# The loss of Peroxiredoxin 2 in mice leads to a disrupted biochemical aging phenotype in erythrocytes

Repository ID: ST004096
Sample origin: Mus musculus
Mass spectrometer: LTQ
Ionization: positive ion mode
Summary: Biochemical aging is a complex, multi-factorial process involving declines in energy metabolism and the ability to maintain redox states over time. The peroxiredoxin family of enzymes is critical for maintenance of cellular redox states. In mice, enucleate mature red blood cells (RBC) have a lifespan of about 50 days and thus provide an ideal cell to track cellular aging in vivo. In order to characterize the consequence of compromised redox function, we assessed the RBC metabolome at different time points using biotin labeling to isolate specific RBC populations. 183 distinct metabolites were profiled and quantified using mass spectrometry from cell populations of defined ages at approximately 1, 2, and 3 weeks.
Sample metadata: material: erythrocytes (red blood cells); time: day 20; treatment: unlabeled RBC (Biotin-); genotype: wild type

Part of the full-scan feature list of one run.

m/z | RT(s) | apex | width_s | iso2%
626.5 | 302 | 8.8e3 | 2 | -
117.2 | 302 | 8.3e3 | 5 | -
610.0 | 302 | 8.0e3 | 4 | -
552.3 | 302 | 7.7e3 | 6 | -
673.3 | 302 | 6.9e3 | 5 | -
435.8 | 303 | 2.4e4 | 3 | -
424.2 | 303 | 1.2e4 | 4 | -
568.1 | 303 | 1.1e4 | 2 | -
666.9 | 303 | 9.5e3 | 4 | -
128.3 | 303 | 9.4e3 | 17 | -
738.0 | 303 | 7.3e3 | 5 | -
605.4 | 303 | 4.4e4 | 3 | -
600.3 | 303 | 4.2e4 | 3 | 23
649.4 | 303 | 4.0e4 | 2 | -
690.3 | 303 | 3.6e4 | 2 | 26
644.3 | 303 | 3.0e4 | 3 | -
688.3 | 303 | 2.7e4 | 3 | -
508.3 | 303 | 9.4e3 | 3 | -
642.4 | 303 | 8.3e3 | 5 | -
785.2 | 303 | 8.2e3 | 4 | -
172.3 | 304 | 4.9e4 | 95 | -
556.2 | 304 | 4.2e4 | 3 | -
214.2 | 304 | 3.4e4 | 3 | -
561.4 | 304 | 3.1e4 | 3 | -
432.3 | 304 | 1.7e4 | 2 | -
674.2 | 304 | 1.2e4 | 3 | -
693.6 | 304 | 1.2e4 | 4 | -
829.6 | 304 | 8.8e3 | 6 | -
531.4 | 304 | 7.1e3 | 7 | -
129.1 | 304 | 5.4e4 | 96 | -
284.2 | 304 | 4.8e4 | 2 | -
686.3 | 304 | 3.9e4 | 3 | -
263.2 | 304 | 3.7e4 | 2 | -
436.4 | 304 | 2.3e4 | 5 | -
546.2 | 304 | 1.4e4 | 2 | -
737.0 | 304 | 1.0e4 | 5 | -
608.4 | 304 | 9.8e3 | 3 | -
550.3 | 304 | 7.1e3 | 5 | -
811.0 | 305 | 4.7e4 | 8 | -
285.2 | 305 | 4.2e4 | 4 | -
812.2 | 305 | 4.2e4 | 11 | -
591.4 | 305 | 2.0e4 | 5 | -
578.3 | 305 | 1.8e4 | 2 | -
381.3 | 305 | 1.6e4 | 3 | -
514.2 | 305 | 1.5e4 | 8 | -
695.5 | 305 | 1.3e4 | 4 | -
719.4 | 305 | 1.1e4 | 3 | -
599.2 | 305 | 9.5e3 | 3 | -
412.3 | 305 | 6.6e4 | 2 | -
237.2 | 305 | 6.1e4 | 2 | -
378.1 | 305 | 3.0e4 | 2 | -
287.1 | 305 | 2.6e4 | 3 | -
810.0 | 305 | 2.4e4 | 5 | -
238.2 | 305 | 2.3e4 | 3 | -
469.9 | 305 | 2.1e4 | 2 | -
697.3 | 305 | 1.2e4 | 3 | -
754.6 | 305 | 1.2e4 | 2 | -
692.4 | 305 | 9.9e3 | 3 | -
643.2 | 305 | 9.6e3 | 8 | -
680.4 | 305 | 9.0e3 | 4 | -
679.2 | 305 | 7.8e3 | 2 | -
454.0 | 305 | 6.1e4 | 19 | -
286.1 | 305 | 4.9e4 | 2 | -
403.3 | 305 | 4.5e4 | 3 | -
681.3 | 305 | 1.3e4 | 5 | -
809.4 | 305 | 1.1e4 | 5 | -
785.6 | 306 | 5.2e4 | 1 | -
460.1 | 306 | 4.6e4 | 3 | 23
853.9 | 306 | 4.2e4 | 1 | -
830.3 | 306 | 3.7e4 | 3 | -
855.7 | 306 | 3.3e4 | 2 | -
415.2 | 306 | 2.5e4 | 2 | -
488.3 | 306 | 1.7e4 | 4 | -
769.0 | 306 | 1.5e4 | 2 | -
520.3 | 306 | 1.1e4 | 3 | -
706.5 | 306 | 1.1e4 | 3 | -
573.2 | 306 | 1.1e4 | 3 | -
122.3 | 306 | 1.0e4 | 6 | -
594.3 | 306 | 8.6e3 | 3 | -
850.4 | 306 | 5.2e4 | 3 | -
453.3 | 306 | 4.7e4 | 3 | -
614.2 | 306 | 3.2e4 | 1 | -
563.4 | 306 | 2.7e4 | 2 | -
528.2 | 306 | 2.7e4 | 5 | -
854.4 | 306 | 2.5e4 | 3 | -
477.4 | 306 | 2.3e4 | 4 | -
390.4 | 306 | 2.2e4 | 14 | -
572.3 | 306 | 1.4e4 | 6 | -
702.2 | 306 | 1.3e4 | 1 | -
652.9 | 306 | 1.2e4 | 4 | -
618.3 | 306 | 7.5e3 | 3 | -
813.1 | 306 | 5.9e4 | 3 | 28
450.2 | 306 | 4.2e4 | 5 | -
558.3 | 306 | 4.0e4 | 3 | -
335.2 | 306 | 2.9e4 | 5 | -
511.6 | 306 | 2.6e4 | 3 | -
206.3 | 306 | 2.4e4 | 4 | -
222.2 | 306 | 2.2e4 | 5 | -
408.6 | 306 | 2.0e4 | 2 | -
490.3 | 306 | 1.3e4 | 1 | -
